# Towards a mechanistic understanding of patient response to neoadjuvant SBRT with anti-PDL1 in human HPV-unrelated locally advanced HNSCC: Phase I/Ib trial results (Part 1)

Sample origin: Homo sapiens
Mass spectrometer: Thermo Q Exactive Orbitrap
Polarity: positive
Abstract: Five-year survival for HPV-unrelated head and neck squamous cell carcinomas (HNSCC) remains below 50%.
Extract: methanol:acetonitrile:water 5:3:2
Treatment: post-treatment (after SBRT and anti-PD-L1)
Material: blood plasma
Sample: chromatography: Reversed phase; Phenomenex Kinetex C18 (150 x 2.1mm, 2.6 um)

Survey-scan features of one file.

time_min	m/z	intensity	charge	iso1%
2.97	141.015	1.7e4	-	-
2.97	139.158	1.5e4	-	-
2.97	612.167	1.5e4	-	-
2.97	206.067	1.4e4	-	-
2.97	142.050	1.4e4	-	-
2.97	122.035	1.4e4	-	-
2.97	217.096	1.1e4	-	-
2.97	244.119	9.8e3	-	-
2.97	181.085	9.6e3	-	-
2.97	269.107	7.8e3	-	-
2.97	103.087	1.5e4	-	-
2.97	200.201	9.7e3	-	-
2.98	112.059	1.4e4	-	-
2.98	135.075	1.3e4	-	-
2.98	236.114	1.3e4	-	-
2.99	356.070	1.5e4	-	-
2.99	124.059	1.5e4	-	-
2.99	156.065	1.4e4	-	-
3.00	121.040	1.5e4	-	-
3.01	144.982	2.1e5	-	-
3.01	226.180	6.2e4	-	-
3.01	228.196	4.8e4	-	-
3.01	209.153	4.1e4	-	-
3.01	811.602	2.1e4	-	-
3.01	227.154	1.6e4	-	-
3.01	749.587	1.3e4	-	-
3.01	164.093	1.3e4	-	-
3.01	832.581	1.2e4	-	-
3.01	595.135	1.2e4	-	-
3.01	206.140	1.2e4	-	-
3.01	164.118	1.1e4	-	-
3.03	83.081	3.2e4	-	-
3.03	794.565	1.9e4	-	-
3.03	147.076	1.8e4	-	-
3.03	86.037	1.8e4	-	-
3.03	732.552	1.7e4	-	-
3.03	130.098	1.4e4	-	-
3.03	91.051	1.4e4	-	-
3.03	86.084	1.2e4	-	-
3.03	771.570	1.2e4	-	-
3.03	145.985	1.0e4	-	-
3.03	191.129	9.9e3	-	-
3.03	82.042	1.9e4	-	-
3.03	132.066	1.5e4	-	-
3.03	94.041	1.4e4	-	-
3.03	98.035	1.1e4	-	-
3.03	109.051	9.2e3	-	-
3.04	158.081	1.4e4	-	-
3.04	151.069	1.3e4	-	-
3.04	166.080	1.2e4	-	-
3.04	557.094	1.7e4	-	-
3.04	240.232	1.3e4	-	-
3.05	144.982	2.4e5	-	-
3.05	536.165	4.8e4	1	39
3.05	369.351	4.3e4	1	28
3.05	340.393	3.9e4	-	-
3.05	243.099	1.3e4	-	-
3.05	112.059	9.9e3	-	-
3.06	146.117	7.1e4	-	-
3.06	228.196	4.8e4	-	-
3.06	244.190	3.0e4	-	-
3.06	108.081	2.4e4	-	-
3.06	209.154	2.2e4	-	-
3.07	196.119	1.7e4	-	-
3.07	99.044	1.3e4	-	-
3.07	139.158	1.2e4	-	-
3.07	146.081	1.2e4	-	-
3.07	141.015	1.2e4	-	-
3.07	170.081	1.0e4	-	-
3.07	71.025	9.6e3	-	-
3.08	88.113	4.1e4	-	-
3.08	173.078	1.9e4	-	-
3.08	299.079	1.2e4	-	-
3.09	152.071	1.5e4	-	-
3.10	97.053	2.6e4	-	-
3.10	134.071	1.7e5	-	-
3.10	198.077	1.9e4	-	-
3.10	212.093	1.5e4	-	-
3.10	181.145	9.9e3	-	-
3.11	151.087	2.1e4	-	-
3.11	86.037	2.0e4	-	-
3.11	236.114	1.4e4	-	-
3.11	85.061	1.3e4	-	-
3.11	127.106	1.2e4	-	-
3.12	181.085	1.5e4	-	-
3.12	90.092	1.3e4	-	-
3.12	139.123	1.2e4	-	-
3.13	127.074	1.9e4	-	-
3.13	84.069	1.6e4	-	-
3.13	97.060	1.4e4	-	-
3.14	628.194	2.9e4	-	-
3.14	147.079	2.5e4	-	-
3.14	228.124	1.3e4	-	-
3.14	176.082	1.2e4	-	-
3.14	669.175	1.0e4	-	-
3.14	140.126	9.7e3	-	-
3.14	82.639	4.9e4	-	-
3.14	112.059	1.3e4	-	-
3.14	243.135	1.1e4	-	-
3.15	374.098	2.6e4	-	-
3.15	595.135	1.7e4	-	-
3.15	201.096	1.4e4	-	-
3.15	264.090	1.7e4	-	-
3.15	154.093	1.6e4	-	-
3.15	177.109	1.5e4	-	-
3.15	136.070	1.4e4	-	-
3.15	315.092	1.2e4	-	-
3.15	200.201	1.2e4	-	-
3.15	228.232	1.1e4	-	-
3.16	113.060	4.4e4	-	-
3.16	158.081	2.0e4	-	-
3.16	99.045	1.6e4	-	-
3.16	102.068	1.4e4	-	-
3.16	269.107	1.3e4	-	-
3.16	71.025	1.3e4	-	-
3.16	103.956	1.2e4	-	-
3.16	157.097	1.2e4	-	-
3.16	75.032	1.1e4	-	-
3.17	97.053	2.7e4	-	-
3.17	298.082	1.9e4	-	-
3.17	86.037	1.9e4	-	-
3.17	148.051	1.6e4	-	-
3.17	224.012	1.5e4	-	-
3.17	166.080	1.3e4	-	-
3.17	170.081	1.2e4	-	-
3.17	185.082	1.2e4	-	-
3.17	217.119	1.1e4	-	-
3.18	142.110	1.4e4	-	-
3.18	95.057	1.3e4	-	-
3.19	137.107	1.2e4	-	-
3.19	770.566	1.2e4	-	-
3.19	194.104	1.6e4	-	-
3.20	783.571	1.2e5	-	-
3.20	780.551	1.1e5	-	-
3.20	788.610	3.4e4	-	-
3.20	756.551	2.5e4	-	-
3.20	810.595	2.3e4	-	-
3.20	156.113	1.5e4	-	-
3.20	256.263	1.4e4	-	-
3.20	735.571	1.2e4	-	-
3.20	92.038	1.1e4	-	-
3.21	804.550	3.8e4	1	67
3.21	75.101	2.7e4	-	-
3.21	96.922	1.8e4	-	-
3.21	445.367	1.5e4	-	-
3.21	121.975	1.5e4	-	-
3.21	628.194	1.4e4	-	-
3.22	86.037	2.0e4	-	-
3.22	206.067	1.2e4	-	-
3.22	113.060	4.3e4	-	-
3.22	152.071	2.0e4	-	-
3.22	203.112	1.2e4	-	-
3.24	97.053	3.8e4	-	-
3.24	147.078	3.5e4	-	-
3.25	87.045	1.8e4	-	-
3.25	80.949	1.3e5	-	-
3.25	776.231	1.1e5	1	77
3.25	430.380	1.0e5	1	31
3.25	787.603	9.2e4	-	-
3.25	806.567	7.4e4	-	-
3.25	781.554	5.7e4	-	-
3.25	809.585	5.4e4	-	-
3.25	82.946	4.6e4	-	-
3.25	85.068	3.9e4	-	-
3.25	114.030	3.1e4	-	-
3.25	119.082	2.9e4	-	-
3.25	139.123	2.8e4	-	-
3.25	181.145	2.7e4	-	-
3.25	86.084	2.7e4	-	-
3.25	704.577	2.7e4	-	-
3.25	101.048	2.6e4	-	-
3.25	169.145	2.5e4	-	-
3.25	103.087	2.4e4	-	-
3.25	121.975	2.1e4	-	-
3.25	223.988	1.9e4	-	-
3.25	130.098	1.9e4	-	-
3.25	248.059	1.9e4	-	-
3.25	100.113	1.8e4	-	-
3.25	131.534	1.8e4	-	-
3.25	243.135	1.8e4	-	-
3.25	554.175	1.7e4	-	-
3.25	106.053	1.7e4	-	-
3.25	109.102	1.4e4	-	-
3.26	134.071	2.7e5	-	-
3.26	84.058	2.3e5	-	-
3.26	194.092	4.3e4	-	-
3.26	147.079	3.4e4	-	-
3.26	521.136	2.7e4	-	-
3.26	178.991	2.7e4	-	-
3.26	165.983	2.2e4	-	-
3.26	199.988	2.1e4	-	-
3.26	269.211	2.0e4	-	-
3.26	115.076	2.0e4	-	-
3.26	86.036	2.0e4	-	-
3.26	224.067	1.6e4	-	-
3.26	224.012	1.6e4	-	-
3.26	196.119	1.6e4	-	-
3.26	168.065	1.6e4	-	-
3.27	144.065	4.6e4	-	-
3.27	83.041	3.1e4	-	-
